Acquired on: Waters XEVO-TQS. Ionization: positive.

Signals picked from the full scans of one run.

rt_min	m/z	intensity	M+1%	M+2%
0.37	352.698	8.8e6	-	-
0.58	162.465	8.4e6	-	-
0.63	184.356	1.0e7	-	-
0.74	368.060	1.1e7	-	-
0.74	280.368	9.6e6	-	-
0.79	212.007	9.6e6	-	-
0.79	282.865	9.0e6	-	-
0.84	211.943	8.3e6	-	-
0.90	227.625	8.7e6	-	-
1.11	164.449	8.9e6	-	-
1.16	210.087	8.9e6	-	-
1.16	227.113	8.5e6	-	-
1.27	183.332	9.6e6	-	-
1.27	350.969	8.6e6	-	-
1.27	168.674	8.4e6	-	-
1.42	228.010	1.0e7	-	-
1.42	122.204	9.5e6	-	-
1.42	228.074	9.4e6	-	-
1.42	168.866	9.0e6	-	-
1.48	123.612	8.7e6	-	-
1.53	119.964	8.5e6	-	-
1.53	311.604	8.2e6	-	-
1.58	199.334	9.6e6	-	-
1.58	346.105	8.8e6	-	-
1.63	202.150	8.6e6	-	-
1.74	145.055	1.2e7	-	-
1.74	144.543	9.3e6	-	-
1.74	201.638	8.5e6	-	-
1.74	145.183	8.4e6	-	-
1.74	227.113	8.3e6	-	-
1.79	332.215	1.4e7	-	-
1.79	332.279	1.2e7	-	-
1.79	332.343	1.2e7	-	-
1.79	331.703	1.1e7	-	-
1.79	332.407	1.1e7	-	-
1.90	118.171	8.4e6	-	-
2.00	118.107	8.5e6	-	-
2.11	140.894	8.6e6	-	-
2.21	183.076	2.7e7	-	-
2.21	182.756	2.6e7	-	-
2.21	185.060	1.8e7	-	-
2.21	164.833	1.4e7	-	-
2.21	222.633	1.4e7	-	-
2.21	121.820	1.3e7	-	-
2.21	225.129	1.2e7	-	-
2.21	208.679	1.2e7	-	-
2.21	121.948	1.1e7	-	-
2.21	207.207	1.1e7	-	-
2.21	224.873	1.1e7	-	-
2.21	207.591	1.0e7	-	-
2.21	122.140	9.7e6	-	-
2.21	226.729	8.7e6	-	-
2.21	205.287	8.3e6	-	-
2.27	163.681	9.8e7	-	-
2.27	163.873	9.6e7	-	-
2.27	163.809	9.5e7	-	-
2.27	163.937	9.4e7	-	-
2.27	164.065	9.4e7	-	-
2.27	163.745	9.0e7	-	-
2.27	163.617	8.5e7	-	-
2.27	163.553	8.1e7	-	-
2.27	164.129	7.6e7	-	-
2.27	165.857	5.8e7	-	-
2.27	165.921	5.7e7	-	-
2.27	166.050	5.7e7	-	-
2.27	164.193	5.5e7	-	-
2.27	165.986	5.4e7	-	-
2.27	165.729	5.3e7	-	-
2.27	166.114	4.8e7	-	-
2.27	165.537	4.6e7	-	-
2.27	167.906	4.1e7	-	-
2.27	165.473	4.1e7	-	-
2.27	167.842	3.8e7	-	-
2.27	167.970	3.8e7	-	-
2.27	168.034	3.8e7	-	-
2.27	167.778	3.7e7	-	-
2.27	181.796	3.7e7	-	-
2.27	164.257	3.6e7	-	-
2.27	166.178	3.4e7	-	-
2.27	168.098	3.4e7	-	-
2.27	167.586	3.2e7	-	-
2.27	204.711	3.1e7	-	-
2.27	204.903	2.9e7	-	-
2.27	182.884	2.7e7	-	-
2.27	205.095	2.7e7	-	-
2.27	205.159	2.5e7	-	-
2.27	182.692	2.3e7	-	-
2.27	166.754	2.3e7	-	-
2.27	166.818	2.1e7	-	-
2.27	166.882	2.1e7	-	-
2.27	206.951	2.0e7	-	-
2.27	166.242	2.0e7	-	-
2.27	163.361	2.0e7	-	-
2.27	166.690	2.0e7	-	-
2.27	167.010	1.9e7	-	-
2.27	206.759	1.9e7	-	-
2.27	166.626	1.9e7	-	-
2.27	207.015	1.8e7	-	-
2.27	166.562	1.8e7	-	-
2.27	167.074	1.7e7	-	-
2.27	206.823	1.7e7	-	-
2.27	200.742	1.7e7	-	-
2.27	206.695	1.7e7	-	-
2.27	168.226	1.6e7	-	-
2.27	208.743	1.5e7	-	-
2.27	167.138	1.5e7	-	-
2.27	186.084	1.5e7	-	-
2.27	182.436	1.4e7	-	-
2.27	222.761	1.4e7	-	-
2.27	164.769	1.4e7	-	-
2.27	207.143	1.4e7	-	-
2.27	207.783	1.3e7	-	-
2.27	207.847	1.3e7	-	-
2.27	165.089	1.2e7	-	-
2.27	207.719	1.2e7	-	-
2.27	208.103	1.2e7	-	-
2.27	224.745	1.2e7	-	-
2.27	162.849	1.1e7	-	-
2.27	223.145	1.1e7	-	-
2.27	122.012	1.1e7	-	-
2.27	224.937	1.1e7	-	-
2.27	349.689	1.1e7	-	-
2.27	312.116	1.1e7	-	-
2.27	162.913	1.0e7	-	-
2.27	162.785	1.0e7	-	-
2.27	345.913	1.0e7	-	-
2.27	162.721	1.0e7	-	-
2.27	162.593	1.0e7	-	-
2.27	208.551	9.8e6	-	-
2.27	226.985	9.7e6	-	-
2.27	209.191	9.7e6	-	-
2.27	227.049	9.5e6	-	-
2.27	345.593	9.1e6	-	-
2.27	347.705	8.9e6	-	-
2.27	185.252	8.5e6	-	-
2.32	163.489	7.3e7	-	-
2.32	165.601	5.1e7	-	-
2.32	165.409	2.8e7	-	-
2.32	204.583	2.5e7	-	-
2.32	184.612	1.7e7	-	-
2.32	142.110	1.6e7	-	-
2.32	209.063	1.5e7	-	-
2.32	164.897	1.4e7	-	-
2.32	141.598	1.2e7	-	-
2.32	164.577	1.1e7	-	-
2.32	185.188	1.1e7	-	-
2.32	208.167	1.1e7	-	-
2.32	367.484	1.0e7	-	-
2.32	311.988	1.0e7	-	-
2.32	163.105	8.6e6	-	-
2.32	347.449	8.6e6	-	-
2.32	144.543	8.5e6	-	-
2.32	199.974	8.4e6	-	-
2.32	186.916	8.3e6	-	-
2.37	167.522	2.9e7	-	-
2.37	198.502	2.1e7	-	-
2.37	222.953	1.7e7	-	-
2.37	185.636	1.7e7	-	-
2.37	185.892	1.5e7	-	-
2.37	206.631	1.4e7	-	-
2.37	206.567	1.4e7	-	-
2.37	198.438	1.4e7	-	-
2.37	167.202	1.3e7	-	-
2.37	166.434	1.2e7	-	-
2.37	311.796	1.1e7	-	-
2.37	311.732	1.1e7	-	-
2.37	163.041	1.0e7	-	-
2.37	144.863	9.9e6	-	-
2.37	121.756	9.8e6	-	-
2.37	121.884	9.7e6	-	-
2.37	208.487	9.2e6	-	-
2.37	201.638	9.1e6	-	-
2.37	121.692	9.0e6	-	-
2.37	144.607	8.4e6	-	-
2.37	207.527	8.2e6	-	-
2.43	181.988	4.2e7	-	-
2.43	181.924	3.8e7	-	-
2.43	181.668	3.6e7	-	-
2.43	182.116	3.3e7	-	-
2.43	181.604	3.2e7	-	-
2.43	205.031	3.0e7	-	-
2.43	183.652	2.8e7	-	-
2.43	181.475	2.4e7	-	-
2.43	183.524	2.3e7	-	-
2.43	182.564	2.1e7	-	-
2.43	184.996	2.1e7	-	-
2.43	184.868	2.0e7	-	-
2.43	184.804	2.0e7	-	-
2.43	184.676	1.9e7	-	-
2.43	186.020	1.6e7	-	-
2.43	185.956	1.6e7	-	-
2.43	185.828	1.6e7	-	-
2.43	223.017	1.4e7	-	-
2.43	162.977	1.3e7	-	-
2.43	186.148	1.3e7	-	-
2.43	164.961	1.3e7	-	-
2.43	185.572	1.3e7	-	-
2.43	210.919	1.2e7	-	-
2.43	323.446	1.1e7	-	-
2.43	210.727	1.1e7	-	-
